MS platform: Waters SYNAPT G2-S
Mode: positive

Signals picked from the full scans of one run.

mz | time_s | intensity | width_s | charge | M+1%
328.211 | 296 | 3.0e3 | 15 | - | -
309.185 | 296 | 2.9e3 | 15 | - | -
385.145 | 296 | 2.5e3 | 33 | - | -
153.019 | 296 | 1.9e3 | 12 | - | -
245.118 | 296 | 1.1e3 | 20 | - | -
318.227 | 296 | 7.4e2 | 28 | - | -
443.095 | 296 | 6.8e2 | 40 | - | -
328.172 | 296 | 4.2e2 | 33 | - | -
270.909 | 296 | 4.1e2 | 20 | - | -
471.219 | 301 | 2.7e3 | 25 | - | -
293.186 | 301 | 2.2e3 | 17 | - | -
289.102 | 301 | 2.1e3 | 25 | - | -
471.159 | 301 | 1.8e3 | 20 | - | -
370.220 | 301 | 1.7e3 | 17 | - | -
120.081 | 301 | 1.1e3 | 25 | - | -
149.907 | 301 | 3.5e2 | 53 | - | -
427.232 | 304 | 3.0e3 | 32 | - | -
475.245 | 304 | 2.0e3 | 25 | - | -
383.131 | 304 | 1.7e3 | 32 | - | -
218.928 | 304 | 1.4e3 | 142 | - | -
305.147 | 309 | 2.8e3 | 25 | - | -
217.159 | 309 | 2.3e3 | 25 | - | -
245.894 | 309 | 1.8e3 | 93 | - | -
112.956 | 309 | 1.4e3 | 97 | - | -
130.967 | 309 | 1.3e3 | 126 | - | -
192.922 | 309 | 6.1e2 | 73 | - | -
286.920 | 309 | 5.0e2 | 57 | - | -
184.886 | 309 | 4.8e2 | 45 | - | -
407.129 | 312 | 3.4e3 | 28 | - | -
268.910 | 312 | 3.0e3 | 93 | - | -
363.105 | 312 | 2.6e3 | 25 | - | -
208.944 | 312 | 1.9e3 | 85 | - | -
151.922 | 312 | 1.4e3 | 98 | - | -
117.935 | 312 | 1.3e3 | 80 | - | -
158.962 | 312 | 1.2e3 | 70 | - | -
125.986 | 312 | 1.1e3 | 171 | - | -
360.184 | 312 | 1.1e3 | 21 | - | -
181.933 | 312 | 1.0e3 | 98 | - | -
250.900 | 312 | 1.0e3 | 93 | - | -
209.940 | 312 | 9.8e2 | 134 | - | -
142.966 | 312 | 8.8e2 | 151 | - | -
412.236 | 312 | 6.1e2 | 16 | - | -
293.183 | 312 | 4.6e2 | 32 | - | -
290.858 | 312 | 4.5e2 | 44 | - | -
237.934 | 312 | 4.0e2 | 57 | - | -
213.922 | 312 | 3.5e2 | 20 | - | -
442.087 | 312 | 3.4e2 | 37 | - | -
325.057 | 317 | 4.2e2 | 28 | - | -
199.181 | 317 | 3.9e2 | 28 | - | -
150.915 | 317 | 3.2e2 | 52 | - | -
288.216 | 321 | 3.7e3 | 17 | 1 | 18
205.122 | 321 | 2.4e3 | 17 | - | -
219.137 | 321 | 1.9e3 | 20 | - | -
189.091 | 321 | 1.9e3 | 17 | - | -
254.023 | 321 | 1.2e3 | 28 | - | -
567.295 | 321 | 1.2e3 | 32 | 2 | 59
141.959 | 321 | 9.9e2 | 114 | - | -
141.018 | 321 | 6.5e2 | 25 | - | -
245.164 | 321 | 6.2e2 | 37 | - | -
139.075 | 321 | 4.9e2 | 24 | - | -
210.033 | 321 | 4.8e2 | 44 | - | -
317.145 | 321 | 4.7e2 | 20 | - | -
413.140 | 321 | 3.3e2 | 28 | - | -
425.141 | 324 | 2.9e3 | 33 | - | -
133.065 | 324 | 2.5e3 | 32 | - | -
159.957 | 324 | 8.4e2 | 159 | - | -
149.060 | 324 | 6.2e2 | 48 | - | -
346.180 | 324 | 5.6e2 | 23 | - | -
473.198 | 329 | 3.7e3 | 25 | - | -
225.146 | 329 | 2.1e3 | 20 | - | -
196.912 | 329 | 6.2e2 | 52 | - | -
117.960 | 329 | 4.8e2 | 68 | - | -
559.009 | 332 | 3.6e3 | 17 | - | -
697.760 | 332 | 2.9e3 | 17 | - | -
249.110 | 332 | 2.5e3 | 20 | - | -
559.209 | 332 | 2.5e3 | 20 | - | -
343.132 | 332 | 2.4e3 | 21 | - | -
558.409 | 332 | 2.3e3 | 17 | - | -
168.102 | 332 | 2.0e3 | 32 | - | -
137.096 | 332 | 1.8e3 | 44 | - | -
108.081 | 332 | 9.3e2 | 28 | - | -
196.096 | 332 | 8.6e2 | 25 | - | -
114.971 | 332 | 6.9e2 | 162 | - | -
154.966 | 332 | 4.7e2 | 28 | - | -
440.076 | 332 | 4.7e2 | 33 | - | -
223.907 | 332 | 3.7e2 | 70 | - | -
373.146 | 337 | 1.6e3 | 17 | - | -
217.104 | 337 | 6.2e2 | 57 | - | -
173.078 | 341 | 5.8e2 | 78 | - | -
415.155 | 345 | 1.8e3 | 37 | - | -
311.147 | 345 | 1.7e3 | 20 | - | -
414.269 | 345 | 6.4e2 | 64 | - | -
223.132 | 349 | 2.6e3 | 24 | - | -
239.127 | 349 | 2.0e3 | 12 | - | -
452.192 | 349 | 1.7e3 | 29 | - | -
172.976 | 353 | 2.8e3 | 37 | - | -
450.177 | 353 | 2.3e3 | 37 | - | -
474.238 | 353 | 2.3e3 | 21 | - | -
571.311 | 353 | 9.6e2 | 34 | - | -
225.110 | 358 | 3.3e3 | 21 | - | -
217.123 | 358 | 3.0e3 | 21 | - | -
596.252 | 358 | 2.2e3 | 42 | - | -
409.181 | 358 | 2.0e3 | 29 | - | -
488.247 | 358 | 2.0e3 | 45 | - | -
126.091 | 358 | 2.0e3 | 24 | - | -
205.122 | 358 | 1.8e3 | 91 | - | -
265.107 | 358 | 1.6e3 | 29 | - | -
141.983 | 358 | 8.3e2 | 171 | - | -
499.213 | 361 | 3.5e3 | 29 | - | -
385.146 | 361 | 2.9e3 | 50 | - | -
411.197 | 361 | 2.1e3 | 13 | - | -
481.214 | 361 | 1.4e3 | 29 | - | -
471.218 | 366 | 3.2e3 | 55 | - | -
311.145 | 366 | 3.1e3 | 50 | - | -
107.086 | 366 | 3.1e3 | 67 | - | -
523.249 | 366 | 3.1e3 | 67 | - | -
377.194 | 366 | 3.0e3 | 67 | - | -
161.096 | 366 | 2.7e3 | 41 | - | -
309.165 | 366 | 2.2e3 | 36 | - | -
121.065 | 366 | 1.4e3 | 29 | - | -
219.138 | 370 | 3.7e3 | 50 | - | -
115.054 | 370 | 2.4e3 | 41 | - | -
117.070 | 370 | 1.8e3 | 59 | - | -
194.118 | 370 | 1.7e3 | 50 | - | -
535.212 | 370 | 1.6e3 | 29 | - | -
397.254 | 370 | 1.4e3 | 50 | - | -
251.163 | 370 | 1.3e3 | 79 | - | -
109.101 | 375 | 3.6e3 | 58 | - | -
187.148 | 375 | 3.6e3 | 50 | - | -
128.062 | 375 | 2.9e3 | 43 | - | -
303.158 | 375 | 2.7e3 | 63 | - | -
247.169 | 375 | 2.6e3 | 79 | - | -
141.070 | 375 | 2.5e3 | 38 | - | -
429.172 | 375 | 2.5e3 | 33 | - | -
449.176 | 375 | 2.5e3 | 51 | - | -
259.132 | 375 | 2.4e3 | 41 | - | -
239.163 | 375 | 2.4e3 | 43 | - | -
185.132 | 375 | 2.3e3 | 62 | - | -
199.148 | 375 | 2.2e3 | 63 | - | -
183.117 | 375 | 2.2e3 | 29 | - | -
203.143 | 375 | 2.0e3 | 54 | - | -
152.062 | 375 | 1.9e3 | 43 | - | -
263.091 | 375 | 1.8e3 | 29 | - | -
187.112 | 375 | 1.7e3 | 58 | - | -
143.086 | 375 | 1.6e3 | 75 | - | -
360.183 | 375 | 1.5e3 | 79 | - | -
239.180 | 375 | 1.2e3 | 33 | - | -
149.133 | 378 | 3.1e3 | 67 | - | -
221.153 | 378 | 2.8e3 | 71 | - | -
165.070 | 378 | 2.6e3 | 29 | - | -
225.163 | 378 | 2.5e3 | 24 | - | -
472.219 | 378 | 2.4e3 | 21 | - | -
342.227 | 378 | 2.4e3 | 34 | - | -
118.065 | 378 | 2.4e3 | 79 | - | -
157.101 | 378 | 2.3e3 | 50 | - | -
129.068 | 378 | 2.2e3 | 59 | - | -
211.148 | 378 | 2.1e3 | 33 | - | -
155.086 | 378 | 1.7e3 | 21 | - | -
227.143 | 378 | 1.7e3 | 33 | - | -
469.241 | 378 | 1.6e3 | 21 | - | -
307.152 | 378 | 1.6e3 | 67 | - | -
173.096 | 378 | 1.4e3 | 45 | - | -
441.171 | 382 | 3.7e3 | 24 | - | -
171.117 | 382 | 3.2e3 | 33 | - | -
213.164 | 382 | 3.1e3 | 34 | - | -
197.133 | 382 | 2.8e3 | 21 | - | -
333.204 | 382 | 2.2e3 | 41 | - | -
249.185 | 382 | 2.1e3 | 58 | - | -
399.199 | 382 | 2.0e3 | 43 | - | -
232.996 | 382 | 1.9e3 | 67 | - | -
179.106 | 382 | 1.8e3 | 33 | - | -
499.247 | 382 | 1.8e3 | 41 | - | -
527.243 | 382 | 1.8e3 | 54 | - | -
189.127 | 382 | 1.4e3 | 29 | - | -
555.275 | 382 | 1.2e3 | 58 | - | -
215.143 | 382 | 1.0e3 | 38 | - | -
451.157 | 387 | 3.3e3 | 33 | - | -
352.213 | 387 | 2.7e3 | 50 | - | -
355.135 | 387 | 2.6e3 | 17 | - | -
509.270 | 387 | 2.3e3 | 75 | - | -
275.200 | 387 | 2.1e3 | 53 | - | -
291.157 | 387 | 2.0e3 | 75 | - | -
479.187 | 387 | 1.9e3 | 41 | - | -
177.127 | 387 | 1.7e3 | 79 | - | -
231.174 | 387 | 1.5e3 | 55 | - | -
233.153 | 387 | 1.4e3 | 79 | - | -
209.117 | 387 | 1.4e3 | 53 | - | -
263.163 | 390 | 3.7e3 | 38 | - | -
634.353 | 390 | 3.5e3 | 17 | - | -
219.174 | 390 | 3.4e3 | 34 | - | -
349.198 | 390 | 3.4e3 | 46 | - | -
411.234 | 390 | 3.2e3 | 24 | - | -
337.162 | 390 | 2.7e3 | 67 | - | -
261.147 | 390 | 2.6e3 | 58 | - | -
277.178 | 390 | 2.5e3 | 50 | - | -
530.263 | 390 | 2.2e3 | 17 | - | -
229.158 | 390 | 2.0e3 | 54 | - | -
395.204 | 390 | 2.0e3 | 58 | - | -
249.147 | 390 | 1.8e3 | 55 | - | -
331.190 | 395 | 3.5e3 | 21 | - | -
443.187 | 395 | 3.2e3 | 26 | - | -
163.112 | 395 | 2.4e3 | 41 | - | -
349.161 | 395 | 1.3e3 | 29 | - | -
525.229 | 395 | 1.0e3 | 62 | - | -
551.244 | 395 | 1.0e3 | 26 | - | -
467.188 | 399 | 3.2e3 | 33 | - | -
433.182 | 399 | 2.9e3 | 34 | - | -
429.208 | 399 | 2.6e3 | 21 | - | -
321.167 | 399 | 2.6e3 | 63 | - | -
553.259 | 399 | 2.1e3 | 46 | - | -
325.252 | 399 | 1.7e3 | 34 | - | -
319.151 | 399 | 1.7e3 | 62 | - | -
138.055 | 404 | 3.6e3 | 33 | - | -
135.117 | 404 | 3.1e3 | 75 | - | -
401.213 | 404 | 2.8e3 | 55 | - | -
309.167 | 404 | 2.8e3 | 71 | - | -
261.184 | 404 | 2.8e3 | 46 | - | -
407.202 | 404 | 2.6e3 | 16 | - | -
430.267 | 404 | 2.4e3 | 38 | - | -
193.122 | 404 | 2.4e3 | 67 | - | -
175.148 | 404 | 2.4e3 | 79 | - | -
175.112 | 404 | 2.1e3 | 75 | - | -
442.208 | 404 | 1.8e3 | 62 | - | -
347.221 | 404 | 1.6e3 | 29 | - | -
415.229 | 404 | 1.0e3 | 21 | - | -
169.104 | 407 | 3.4e3 | 21 | - | -
363.177 | 407 | 3.4e3 | 17 | - | -
379.244 | 407 | 3.0e3 | 29 | - | -
649.350 | 407 | 2.7e3 | 29 | - | -
421.217 | 407 | 2.7e3 | 45 | - | -
351.177 | 407 | 2.5e3 | 55 | - | -
451.228 | 407 | 2.5e3 | 43 | - | -
337.199 | 407 | 2.3e3 | 26 | - | -
539.279 | 407 | 2.3e3 | 29 | - | -
325.198 | 407 | 2.2e3 | 46 | - | -
335.183 | 407 | 2.0e3 | 58 | - | -
335.220 | 407 | 1.8e3 | 67 | - | -
241.195 | 407 | 1.5e3 | 46 | - | -
493.238 | 407 | 1.4e3 | 46 | - | -
367.208 | 407 | 1.3e3 | 79 | - | -
217.195 | 407 | 1.2e3 | 58 | - | -
291.231 | 407 | 1.2e3 | 41 | - | -
521.269 | 407 | 1.2e3 | 53 | - | -
363.214 | 407 | 1.2e3 | 33 | - | -
379.209 | 407 | 1.1e3 | 54 | - | -
373.198 | 407 | 9.8e2 | 45 | - | -
137.132 | 411 | 3.5e3 | 29 | - | -
425.213 | 411 | 3.1e3 | 26 | - | -
391.208 | 411 | 3.0e3 | 46 | - | -
467.223 | 411 | 2.9e3 | 45 | - | -
419.239 | 411 | 2.8e3 | 17 | - | -
549.302 | 411 | 2.5e3 | 21 | - | -
273.184 | 411 | 2.4e3 | 55 | - | -
395.239 | 411 | 2.4e3 | 67 | - | -
243.210 | 411 | 2.3e3 | 63 | - | -
191.143 | 411 | 2.0e3 | 83 | - | -
537.264 | 411 | 2.0e3 | 63 | - | -
215.179 | 411 | 1.9e3 | 70 | - | -
417.223 | 411 | 1.7e3 | 29 | - | -
229.195 | 411 | 1.7e3 | 62 | - | -
321.203 | 411 | 1.5e3 | 24 | - | -
263.200 | 411 | 1.3e3 | 55 | - | -
279.193 | 411 | 1.3e3 | 46 | - | -
291.194 | 411 | 1.2e3 | 37 | - | -
361.234 | 411 | 1.1e3 | 29 | - | -
419.203 | 411 | 1.0e3 | 29 | - | -
243.174 | 411 | 9.7e2 | 29 | - | -
257.189 | 411 | 9.6e2 | 38 | - | -
233.190 | 416 | 3.1e3 | 21 | - | -
541.295 | 416 | 2.4e3 | 33 | - | -
257.226 | 416 | 2.3e3 | 49 | - | -
283.241 | 416 | 2.0e3 | 21 | - | -
305.172 | 416 | 2.0e3 | 38 | - | -
303.195 | 416 | 2.0e3 | 26 | - | -
535.249 | 416 | 1.9e3 | 75 | - | -
439.228 | 416 | 1.6e3 | 50 | - | -
466.248 | 416 | 1.0e3 | 22 | - | -
413.264 | 420 | 3.3e3 | 75 | - | -
479.223 | 420 | 2.6e3 | 29 | - | -
347.183 | 420 | 1.9e3 | 41 | - | -
427.232 | 420 | 1.7e3 | 25 | - | -
567.273 | 420 | 1.7e3 | 24 | - | -
309.203 | 420 | 1.5e3 | 25 | - | -
207.137 | 420 | 1.1e3 | 32 | - | -
471.218 | 420 | 9.8e2 | 20 | - | -
163.148 | 424 | 3.1e3 | 17 | - | -
523.285 | 424 | 2.8e3 | 36 | - | -
469.239 | 424 | 2.3e3 | 45 | 1 | 30
275.125 | 424 | 2.1e3 | 17 | - | -
457.239 | 424 | 1.8e3 | 24 | - | -
479.260 | 424 | 1.6e3 | 61 | - | -
481.238 | 424 | 1.6e3 | 63 | - | -
453.243 | 424 | 1.4e3 | 41 | - | -
467.259 | 424 | 1.3e3 | 34 | - | -
527.318 | 424 | 1.3e3 | 32 | - | -
438.217 | 424 | 1.2e3 | 25 | - | -
319.225 | 424 | 1.2e3 | 58 | - | -
525.300 | 424 | 1.0e3 | 29 | - | -
533.230 | 424 | 1.0e3 | 29 | - | -
435.235 | 424 | 7.5e2 | 24 | - | -
271.241 | 428 | 1.1e3 | 20 | - | -
455.261 | 433 | 2.6e3 | 20 | - | -
267.194 | 433 | 1.7e3 | 37 | - | -
191.179 | 433 | 1.3e3 | 41 | - | -
285.256 | 433 | 6.6e2 | 17 | - | -
491.259 | 436 | 2.2e3 | 20 | - | -
339.178 | 436 | 1.6e3 | 17 | - | -
287.237 | 436 | 8.4e2 | 29 | - | -
275.236 | 436 | 6.4e2 | 33 | - | -
539.313 | 436 | 5.8e2 | 28 | - | -
259.242 | 436 | 5.4e2 | 40 | - | -
495.254 | 440 | 2.0e3 | 25 | 1 | 39
140.068 | 440 | 1.7e3 | 45 | - | -
483.253 | 440 | 1.4e3 | 45 | - | -
481.275 | 440 | 1.3e3 | 32 | 1 | 39
471.253 | 440 | 8.9e2 | 32 | - | -
515.254 | 440 | 5.7e2 | 20 | - | -
236.167 | 440 | 4.9e2 | 45 | - | -
319.190 | 445 | 3.4e3 | 25 | - | -
635.373 | 445 | 1.8e3 | 24 | - | -
303.160 | 445 | 8.8e2 | 32 | - | -
201.956 | 445 | 5.9e2 | 44 | - | -
112.967 | 445 | 4.0e2 | 77 | - | -
457.276 | 448 | 9.7e2 | 20 | - | -
287.275 | 448 | 9.4e2 | 25 | - | -
245.226 | 448 | 8.4e2 | 52 | - | -
483.289 | 448 | 7.6e2 | 28 | - | -
464.279 | 448 | 6.8e2 | 17 | - | -
465.280 | 448 | 4.9e2 | 28 | - | -
190.933 | 448 | 4.7e2 | 45 | - | -
181.071 | 448 | 4.5e2 | 23 | - | -
184.885 | 448 | 3.3e2 | 25 | - | -
345.201 | 448 | 3.2e2 | 28 | - | -
409.218 | 448 | 3.0e2 | 23 | - | -
352.252 | 448 | 2.4e2 | 23 | - | -
397.182 | 453 | 1.4e3 | 21 | - | -
405.224 | 453 | 1.2e3 | 25 | - | -
581.326 | 453 | 1.1e3 | 23 | - | -
505.275 | 453 | 9.6e2 | 37 | - | -
125.987 | 453 | 5.5e2 | 52 | - | -
519.292 | 453 | 3.9e2 | 21 | - | -
140.995 | 453 | 3.2e2 | 20 | - | -
331.225 | 453 | 2.7e2 | 64 | - | -
531.252 | 456 | 7.8e2 | 28 | - | -
309.204 | 456 | 3.8e2 | 48 | - | -
423.234 | 456 | 3.6e2 | 15 | - | -
228.269 | 461 | 2.7e3 | 15 | - | -
507.291 | 461 | 8.4e2 | 28 | - | -
521.308 | 461 | 2.5e2 | 25 | - | -
367.209 | 465 | 3.3e3 | 32 | - | -
350.254 | 465 | 2.0e3 | 32 | - | -
219.174 | 465 | 1.5e3 | 28 | - | -
355.264 | 465 | 1.2e3 | 16 | - | -
239.088 | 465 | 3.5e2 | 36 | - | -
509.306 | 465 | 3.5e2 | 31 | - | -
487.228 | 465 | 3.2e2 | 36 | - | -
207.110 | 465 | 3.1e2 | 68 | - | -
329.229 | 468 | 1.1e3 | 16 | - | -
300.326 | 468 | 1.1e3 | 15 | - | -
443.200 | 468 | 1.1e3 | 20 | - | -
143.959 | 468 | 4.4e2 | 157 | - | -
314.232 | 468 | 2.9e2 | 53 | - | -
291.193 | 468 | 2.8e2 | 35 | - | -
371.161 | 473 | 7.5e2 | 25 | - | -
333.202 | 473 | 3.6e2 | 36 | - | -
268.264 | 476 | 3.5e3 | 31 | - | -
241.176 | 476 | 1.2e3 | 20 | - | -
117.960 | 476 | 9.4e2 | 137 | - | -
329.209 | 476 | 5.0e2 | 20 | - | -
515.262 | 476 | 4.6e2 | 40 | - | -
144.991 | 476 | 1.9e2 | 21 | - | -
345.204 | 481 | 1.5e3 | 24 | - | -
140.993 | 481 | 5.9e2 | 40 | - | -
307.225 | 481 | 4.9e2 | 21 | - | -
331.187 | 481 | 3.5e2 | 48 | - | -
221.162 | 481 | 2.6e2 | 23 | - | -
125.108 | 481 | 2.3e2 | 33 | - | -
141.067 | 481 | 2.2e2 | 36 | - | -
301.214 | 481 | 2.1e2 | 33 | - | -
323.160 | 484 | 7.1e2 | 20 | - | -
285.205 | 484 | 7.0e2 | 36 | - | -
102.955 | 484 | 4.8e2 | 69 | - | -
259.168 | 484 | 4.4e2 | 12 | - | -
143.981 | 484 | 3.4e2 | 84 | - | -
253.142 | 484 | 3.2e2 | 23 | - | -
375.212 | 489 | 3.0e3 | 23 | - | -
175.133 | 489 | 9.2e2 | 23 | - | -
268.299 | 489 | 4.2e2 | 20 | - | -
213.146 | 489 | 3.6e2 | 56 | - | -
220.108 | 489 | 2.9e2 | 16 | - | -
128.957 | 489 | 1.9e2 | 36 | - | -
339.179 | 489 | 1.6e2 | 36 | - | -
135.971 | 489 | 1.6e2 | 23 | - | -
256.300 | 493 | 3.6e3 | 20 | - | -
141.984 | 493 | 1.9e3 | 150 | - | -
249.182 | 493 | 8.6e2 | 31 | - | -
367.245 | 493 | 5.5e2 | 24 | 1 | 28
351.214 | 493 | 4.8e2 | 15 | - | -
291.191 | 493 | 3.6e2 | 28 | - | -
302.078 | 493 | 2.4e2 | 28 | - | -
